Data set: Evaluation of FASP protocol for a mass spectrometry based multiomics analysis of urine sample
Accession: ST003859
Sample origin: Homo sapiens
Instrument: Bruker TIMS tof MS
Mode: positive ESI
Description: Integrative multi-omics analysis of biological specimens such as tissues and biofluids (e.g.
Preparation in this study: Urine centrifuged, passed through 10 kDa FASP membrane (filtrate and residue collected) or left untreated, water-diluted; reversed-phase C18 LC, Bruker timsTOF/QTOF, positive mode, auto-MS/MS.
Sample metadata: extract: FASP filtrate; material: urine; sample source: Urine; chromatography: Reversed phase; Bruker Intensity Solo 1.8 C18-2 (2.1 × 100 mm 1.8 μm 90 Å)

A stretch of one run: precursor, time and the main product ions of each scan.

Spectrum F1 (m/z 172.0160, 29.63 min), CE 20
45.942 | 100
69.087 | 100
98.932 | 100
119.143 | 100
131.964 | 100
149.067 | 100

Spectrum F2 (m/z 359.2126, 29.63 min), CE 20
108.019 | 36
211.220 | 36
216.145 | 36
292.013 | 36
298.937 | 36
299.154 | 96
301.074 | 100
302.205 | 76
324.288 | 36

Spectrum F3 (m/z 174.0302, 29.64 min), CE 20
41.940 | 16
54.941 | 16
128.060 | 72
139.107 | 16
156.073 | 100

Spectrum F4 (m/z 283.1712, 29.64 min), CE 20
41.038 | 23
43.187 | 6
45.033 | 100
53.240 | 6
57.071 | 30
64.081 | 6
76.597 | 6
81.015 | 6
86.023 | 6
88.292 | 6
90.062 | 8
97.450 | 6
97.933 | 6
259.017 | 9

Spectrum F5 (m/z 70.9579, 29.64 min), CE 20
55.933 | 100
58.403 | 20

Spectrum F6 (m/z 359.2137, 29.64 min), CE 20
43.054 | 100
126.147 | 17
133.147 | 17
180.210 | 17
204.998 | 17
205.052 | 17
207.024 | 17
273.931 | 17
328.975 | 17

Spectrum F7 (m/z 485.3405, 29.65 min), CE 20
42.009 | 44
45.033 | 100
121.062 | 41
133.082 | 47
147.077 | 53
182.927 | 40
209.119 | 44
246.910 | 24
247.202 | 35
271.147 | 42
291.222 | 37
359.201 | 61
395.877 | 49
428.210 | 39

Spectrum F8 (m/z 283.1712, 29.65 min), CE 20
41.038 | 30
43.054 | 32
45.033 | 100
48.652 | 5
65.517 | 5
74.238 | 5
74.409 | 5
83.082 | 30
91.016 | 5
92.240 | 8
95.710 | 5
115.972 | 23
139.144 | 29
155.124 | 23

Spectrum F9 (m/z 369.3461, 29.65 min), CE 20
41.037 | 100
51.895 | 18
61.040 | 92
69.014 | 18
107.998 | 18
146.963 | 18
148.829 | 18
154.018 | 67
164.078 | 63
173.820 | 18
177.143 | 18
286.829 | 100
331.949 | 61
369.347 | 47

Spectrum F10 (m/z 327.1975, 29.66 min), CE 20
55.945 | 47
57.070 | 100
70.956 | 66
85.098 | 58
116.907 | 29
178.211 | 15
182.925 | 15
183.910 | 75
195.014 | 66
209.974 | 15
226.170 | 15
321.244 | 15

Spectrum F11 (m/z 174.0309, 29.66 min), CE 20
55.861 | 100
65.631 | 100
70.202 | 100
82.225 | 100
89.629 | 100
89.810 | 100
106.643 | 100
118.212 | 100
128.308 | 100
131.378 | 100
154.465 | 100

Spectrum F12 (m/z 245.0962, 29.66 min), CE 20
40.477 | 90
42.346 | 90
53.791 | 90
56.639 | 90
124.416 | 90
147.253 | 100
190.016 | 90
212.304 | 90
234.487 | 90

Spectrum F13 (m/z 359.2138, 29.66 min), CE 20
41.038 | 100
81.069 | 54
82.075 | 97
250.845 | 93
288.983 | 64
289.804 | 15
310.313 | 15
344.759 | 15
359.216 | 61

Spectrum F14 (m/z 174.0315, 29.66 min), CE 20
56.963 | 100
63.001 | 98
67.013 | 20
97.919 | 20
157.168 | 20

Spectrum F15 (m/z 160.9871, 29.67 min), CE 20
42.013 | 21
81.996 | 21
85.012 | 100
106.021 | 21
118.920 | 21
121.055 | 21
158.088 | 21

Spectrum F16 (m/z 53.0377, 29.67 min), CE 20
42.964 | 100
45.733 | 100
46.875 | 100
49.235 | 100

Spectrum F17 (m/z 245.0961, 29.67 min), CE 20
57.069 | 68
114.945 | 100
130.969 | 20
136.873 | 20
209.871 | 95

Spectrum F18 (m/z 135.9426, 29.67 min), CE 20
54.050 | 30
95.069 | 30
98.984 | 100
105.138 | 30
134.136 | 30

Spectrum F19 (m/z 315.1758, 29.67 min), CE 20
57.033 | 56
62.902 | 18
74.065 | 18
102.936 | 18
127.961 | 18
156.916 | 18
159.016 | 100
180.912 | 88
284.218 | 18

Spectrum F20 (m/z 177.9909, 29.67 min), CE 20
45.035 | 100
58.913 | 20
69.068 | 34
87.946 | 48
97.923 | 20

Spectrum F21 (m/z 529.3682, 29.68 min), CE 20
65.933 | 18
78.042 | 18
81.956 | 18
86.931 | 18
133.085 | 94
155.047 | 18
165.088 | 76
177.107 | 100
217.794 | 18
236.782 | 18
274.144 | 45
315.177 | 82
335.251 | 65
499.690 | 20

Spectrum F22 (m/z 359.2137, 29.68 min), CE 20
55.067 | 92
193.999 | 100
194.882 | 22
212.230 | 98
245.958 | 50
246.914 | 52
257.051 | 22
300.922 | 85
304.082 | 22
347.942 | 22

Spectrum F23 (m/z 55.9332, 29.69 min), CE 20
45.948 | 19
47.149 | 19
55.934 | 100

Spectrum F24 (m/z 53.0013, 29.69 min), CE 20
45.390 | 10
46.830 | 10
53.002 | 100

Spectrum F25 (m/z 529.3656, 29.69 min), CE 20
57.070 | 90
67.888 | 23
90.883 | 23
133.100 | 90
157.961 | 23
163.111 | 67
175.095 | 100
176.002 | 23
182.071 | 23
205.214 | 23
206.875 | 23
213.069 | 23
241.802 | 23
391.888 | 72

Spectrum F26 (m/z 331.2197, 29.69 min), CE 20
41.038 | 100
56.934 | 44
102.947 | 24
132.903 | 59
156.017 | 50
185.926 | 25
189.004 | 29
209.957 | 36
213.000 | 29
226.962 | 42
230.895 | 37
243.948 | 30
272.090 | 46
331.223 | 28

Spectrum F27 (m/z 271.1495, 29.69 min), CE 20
40.367 | 21
67.436 | 21
91.811 | 21
94.873 | 21
154.734 | 21
160.908 | 100
161.485 | 21
172.533 | 21
194.273 | 21
256.467 | 21

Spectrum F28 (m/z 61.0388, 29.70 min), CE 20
49.660 | 100
50.095 | 100

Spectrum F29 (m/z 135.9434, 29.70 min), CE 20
52.729 | 33
56.407 | 33
70.442 | 33
72.902 | 100
104.149 | 33
105.336 | 33
126.882 | 33
130.434 | 33

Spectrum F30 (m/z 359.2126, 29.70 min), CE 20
47.932 | 38
49.908 | 38
119.986 | 38
140.968 | 38
148.174 | 38
248.820 | 38
275.896 | 38
300.948 | 100
328.337 | 38
328.810 | 38

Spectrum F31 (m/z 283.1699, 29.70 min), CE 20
41.016 | 54
41.875 | 13
44.056 | 75
45.032 | 97
45.176 | 13
45.928 | 13
48.101 | 13
55.054 | 100
59.302 | 13
78.468 | 13
83.063 | 20
85.293 | 13
97.152 | 13
98.261 | 13

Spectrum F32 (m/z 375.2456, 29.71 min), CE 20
46.064 | 25
88.907 | 4
151.920 | 4
199.060 | 4
203.789 | 4
248.196 | 4
262.039 | 13
310.723 | 4
337.956 | 4
353.011 | 17
375.245 | 100

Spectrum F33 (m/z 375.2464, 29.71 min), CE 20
43.054 | 21
54.941 | 5
66.913 | 5
75.031 | 5
96.001 | 5
102.007 | 5
128.018 | 5
215.942 | 5
253.255 | 5
302.789 | 5
343.660 | 5
375.247 | 100

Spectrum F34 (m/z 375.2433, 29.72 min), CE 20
68.069 | 3
79.970 | 3
184.220 | 3
241.142 | 13
245.017 | 3
275.927 | 3
312.293 | 10
375.244 | 100

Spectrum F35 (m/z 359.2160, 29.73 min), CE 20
55.933 | 100
81.936 | 18
136.930 | 66
249.868 | 74
264.933 | 18
283.920 | 88
328.389 | 96
332.904 | 20

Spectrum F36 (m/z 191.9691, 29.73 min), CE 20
40.168 | 21
41.493 | 21
67.467 | 21
72.935 | 100
154.907 | 21
180.546 | 21
187.666 | 21

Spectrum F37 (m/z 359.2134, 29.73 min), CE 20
97.934 | 12
122.962 | 12
151.127 | 12
184.000 | 12
218.930 | 60
226.163 | 12
249.932 | 100
276.162 | 12
341.280 | 25
341.298 | 58

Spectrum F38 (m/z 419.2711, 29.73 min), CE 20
157.095 | 7
175.203 | 7
183.011 | 38
204.940 | 7
267.264 | 17
301.145 | 7
302.368 | 7
305.231 | 7
311.874 | 7
338.823 | 25
358.865 | 19
389.967 | 7
419.274 | 100

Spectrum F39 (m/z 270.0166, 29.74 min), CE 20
41.038 | 100
55.934 | 67
121.059 | 12
123.945 | 61
143.025 | 69
174.064 | 12
215.204 | 12
219.137 | 12

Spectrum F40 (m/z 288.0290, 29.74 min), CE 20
46.992 | 15
55.052 | 71
56.939 | 51
59.037 | 73
61.039 | 95
161.094 | 100
166.955 | 68
170.972 | 15
172.827 | 15
182.042 | 15
192.919 | 15
198.210 | 15
198.781 | 15
261.218 | 63

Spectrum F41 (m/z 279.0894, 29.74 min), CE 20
45.040 | 42
53.997 | 7
56.941 | 100
57.030 | 7
70.972 | 47
72.937 | 37
72.958 | 36
88.008 | 7
102.946 | 43
104.097 | 7
118.941 | 33
135.943 | 19
153.954 | 23
181.987 | 23

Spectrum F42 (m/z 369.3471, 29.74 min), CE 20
45.032 | 50
70.094 | 10
163.810 | 10
227.125 | 100
287.732 | 10
320.816 | 10
327.944 | 10
346.255 | 10

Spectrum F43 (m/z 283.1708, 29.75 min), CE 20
41.038 | 14
42.502 | 4
43.026 | 22
43.054 | 27
45.033 | 100
55.052 | 31
57.070 | 53
69.164 | 4
69.259 | 4
72.740 | 4
99.132 | 4
117.068 | 22
174.276 | 4
190.920 | 16

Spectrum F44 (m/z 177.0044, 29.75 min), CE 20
56.963 | 100
67.037 | 19
78.999 | 96
106.024 | 19
112.985 | 19
132.921 | 19
146.952 | 19
168.980 | 19

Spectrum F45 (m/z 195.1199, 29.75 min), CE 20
41.041 | 18
112.914 | 18
179.809 | 18
186.931 | 100
190.918 | 18

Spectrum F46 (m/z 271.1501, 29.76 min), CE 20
85.110 | 62
96.989 | 25
119.049 | 75
124.970 | 16
130.977 | 100
185.999 | 16
190.942 | 91
210.982 | 89
240.143 | 16
254.244 | 47
265.877 | 16

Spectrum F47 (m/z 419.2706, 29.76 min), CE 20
83.065 | 9
124.918 | 9
225.251 | 9
228.157 | 9
279.852 | 9
329.979 | 9
339.295 | 9
341.303 | 16
343.243 | 9
408.444 | 9
419.272 | 100

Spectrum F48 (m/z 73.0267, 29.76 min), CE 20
46.189 | 100
52.791 | 100
53.120 | 100
54.971 | 100
61.688 | 100

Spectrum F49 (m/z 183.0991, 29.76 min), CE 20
50.944 | 100
71.077 | 100
80.892 | 100
105.917 | 100

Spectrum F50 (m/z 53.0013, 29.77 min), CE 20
45.362 | 18
48.486 | 18
50.086 | 18
53.002 | 100

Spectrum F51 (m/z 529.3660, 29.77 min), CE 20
115.923 | 18
135.988 | 18
152.056 | 76
196.096 | 18
197.789 | 18
209.118 | 69
291.227 | 100
306.102 | 18
325.929 | 18
332.032 | 18
339.879 | 69
364.877 | 18
365.803 | 18
393.931 | 18

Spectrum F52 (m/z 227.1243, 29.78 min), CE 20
45.038 | 46
51.021 | 100
58.072 | 79
59.049 | 67
81.058 | 12
167.071 | 37
185.016 | 12
224.156 | 12

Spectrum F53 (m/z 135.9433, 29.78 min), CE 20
45.032 | 100
98.057 | 18
99.907 | 18
129.005 | 18

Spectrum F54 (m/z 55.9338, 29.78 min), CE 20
45.803 | 36
55.935 | 100

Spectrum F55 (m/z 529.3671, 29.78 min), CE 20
46.036 | 100
108.034 | 12
115.967 | 12
120.106 | 39
151.183 | 12
157.099 | 60
164.800 | 12
171.997 | 72
197.858 | 12
203.197 | 12
280.899 | 44
390.900 | 14
407.675 | 58
529.370 | 49

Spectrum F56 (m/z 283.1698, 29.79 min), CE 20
41.041 | 23
41.152 | 3
45.033 | 100
65.525 | 3
66.981 | 3
68.475 | 3
69.069 | 28
83.085 | 10
111.079 | 18
144.903 | 14
163.149 | 19
245.031 | 7
248.188 | 11
248.562 | 20

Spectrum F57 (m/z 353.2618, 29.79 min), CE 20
45.033 | 84
53.038 | 95
73.026 | 100
86.038 | 20
119.913 | 20
137.142 | 86
160.034 | 20
173.211 | 20
184.100 | 20
220.806 | 20
276.748 | 20
310.266 | 20

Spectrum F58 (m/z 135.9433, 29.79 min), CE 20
42.033 | 100
68.005 | 18
107.933 | 18

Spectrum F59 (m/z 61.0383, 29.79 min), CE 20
43.983 | 100
53.439 | 21

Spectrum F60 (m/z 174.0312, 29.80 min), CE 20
45.701 | 26
46.028 | 100
52.244 | 26
54.420 | 26
95.756 | 26
145.007 | 26
155.282 | 26
158.828 | 26
160.719 | 26

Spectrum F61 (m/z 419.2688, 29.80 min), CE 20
75.963 | 21
97.053 | 21
112.107 | 21
139.118 | 21
171.919 | 21
240.743 | 21
285.269 | 74
322.888 | 100
346.296 | 21
391.141 | 21
412.188 | 21
419.273 | 60

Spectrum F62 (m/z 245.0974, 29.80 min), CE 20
52.975 | 15
55.932 | 55
76.872 | 15
82.020 | 90
85.015 | 15
90.903 | 100
97.962 | 15
128.944 | 15
164.983 | 37
184.032 | 15
188.809 | 15
196.252 | 15
199.060 | 15
218.249 | 15

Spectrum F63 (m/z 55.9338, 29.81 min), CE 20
55.935 | 100

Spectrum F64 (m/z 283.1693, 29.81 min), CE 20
41.038 | 28
43.054 | 40
43.121 | 6
44.013 | 37
45.033 | 100
46.065 | 30
47.460 | 6
57.069 | 34
65.702 | 6
69.297 | 6
69.320 | 6
79.959 | 6
145.956 | 13
190.000 | 17

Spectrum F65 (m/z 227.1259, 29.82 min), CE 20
45.034 | 100
53.038 | 58
64.070 | 11
78.869 | 11
119.910 | 11
123.873 | 11
131.135 | 11
132.901 | 11
136.928 | 77
150.072 | 11
168.021 | 11

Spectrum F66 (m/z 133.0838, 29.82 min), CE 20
66.972 | 100
76.916 | 100
116.903 | 100
125.967 | 100
130.994 | 100

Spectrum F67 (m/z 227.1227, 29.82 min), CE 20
40.987 | 45
45.033 | 100
61.926 | 14
102.007 | 14

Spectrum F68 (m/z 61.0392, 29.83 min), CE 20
53.010 | 100

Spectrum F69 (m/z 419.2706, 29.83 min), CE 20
63.971 | 27
136.829 | 27
152.118 | 27
167.110 | 27
183.947 | 27
209.979 | 27
254.939 | 27
309.124 | 27
314.185 | 27
325.832 | 70
337.883 | 27
350.856 | 27
419.275 | 100

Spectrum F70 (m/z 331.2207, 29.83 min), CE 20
55.933 | 53
59.048 | 33
61.040 | 68
102.946 | 47
130.977 | 45
132.901 | 28
150.910 | 63
165.179 | 41
173.979 | 58
188.080 | 12
198.860 | 55
230.936 | 58
246.983 | 39
331.221 | 100

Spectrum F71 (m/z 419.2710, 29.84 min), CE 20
58.072 | 100
88.972 | 12
126.115 | 12
221.961 | 12
233.199 | 12
289.804 | 12
344.362 | 12
347.262 | 12
352.961 | 12
385.887 | 12
394.937 | 14
419.277 | 50

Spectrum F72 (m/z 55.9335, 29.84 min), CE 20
40.425 | 13
46.452 | 13
46.721 | 13
53.194 | 13
55.933 | 100

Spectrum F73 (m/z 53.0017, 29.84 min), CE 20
53.001 | 100

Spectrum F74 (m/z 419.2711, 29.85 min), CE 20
64.051 | 19
273.182 | 19
276.711 | 19
371.767 | 19
382.843 | 33
401.873 | 19
419.275 | 100

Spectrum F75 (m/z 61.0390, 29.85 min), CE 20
44.013 | 100
57.335 | 21
58.530 | 21
58.995 | 21

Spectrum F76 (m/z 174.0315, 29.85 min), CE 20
67.785 | 100
69.223 | 100
84.690 | 100
86.981 | 100
124.302 | 100
132.162 | 100
144.523 | 100
160.671 | 100

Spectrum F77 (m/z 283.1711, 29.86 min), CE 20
41.038 | 42
43.053 | 62
45.032 | 100
46.179 | 6
57.067 | 28
58.732 | 6
67.053 | 36
70.072 | 42
74.803 | 6
83.216 | 6
83.632 | 6
100.059 | 6
102.020 | 6
127.112 | 22

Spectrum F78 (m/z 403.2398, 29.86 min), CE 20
73.016 | 10
78.872 | 10
149.032 | 10
214.039 | 10
224.898 | 10
234.275 | 10
247.941 | 10
306.779 | 10
336.406 | 10
346.129 | 28
403.243 | 100

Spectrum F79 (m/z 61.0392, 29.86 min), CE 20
47.244 | 100
50.442 | 100
53.341 | 100

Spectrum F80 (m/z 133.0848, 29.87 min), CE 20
45.678 | 100
53.316 | 100
60.116 | 100
62.473 | 100
62.799 | 100
64.139 | 100
82.492 | 100
88.481 | 100
96.765 | 100
104.975 | 100
125.354 | 100
130.592 | 100

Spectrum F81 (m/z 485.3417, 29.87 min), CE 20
45.033 | 100
121.066 | 30
123.073 | 6
135.077 | 29
165.094 | 25
196.219 | 6
209.114 | 30
221.135 | 25
271.149 | 23
281.981 | 6
284.992 | 6
315.180 | 25
331.821 | 23
379.198 | 6

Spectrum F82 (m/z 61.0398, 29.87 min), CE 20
45.022 | 100
45.563 | 100

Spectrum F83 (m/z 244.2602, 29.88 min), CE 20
57.069 | 54
67.052 | 70
145.841 | 16
211.000 | 16
221.741 | 16
224.810 | 16
244.257 | 100

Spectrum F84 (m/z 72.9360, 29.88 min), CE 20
43.220 | 21
45.033 | 100
45.430 | 21
50.097 | 21
53.711 | 21
54.785 | 21
55.935 | 33
68.637 | 21
70.643 | 21

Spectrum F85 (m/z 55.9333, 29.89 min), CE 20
43.545 | 100
47.947 | 100
52.508 | 100
54.235 | 100

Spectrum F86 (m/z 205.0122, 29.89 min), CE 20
72.936 | 73
73.991 | 82
76.933 | 16
125.840 | 16
142.049 | 64
187.021 | 100

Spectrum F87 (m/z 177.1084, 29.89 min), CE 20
56.244 | 100
56.395 | 100
64.403 | 100
67.394 | 100
77.923 | 100
82.849 | 100

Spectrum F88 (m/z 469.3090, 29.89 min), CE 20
143.825 | 19
172.954 | 100
228.171 | 19
233.088 | 19
291.230 | 60
332.061 | 19
352.959 | 67
359.866 | 79
368.187 | 23
393.851 | 65
404.173 | 19
460.470 | 19

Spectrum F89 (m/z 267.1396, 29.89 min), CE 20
40.936 | 10
45.033 | 100
59.960 | 78
69.066 | 10
70.052 | 10
96.941 | 10
149.009 | 59
150.911 | 51
171.149 | 10
184.882 | 10
195.100 | 10
206.003 | 34
207.986 | 29
228.171 | 10

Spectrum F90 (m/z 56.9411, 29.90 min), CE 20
46.461 | 100
49.633 | 100

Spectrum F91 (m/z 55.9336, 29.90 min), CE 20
51.384 | 8
55.934 | 100
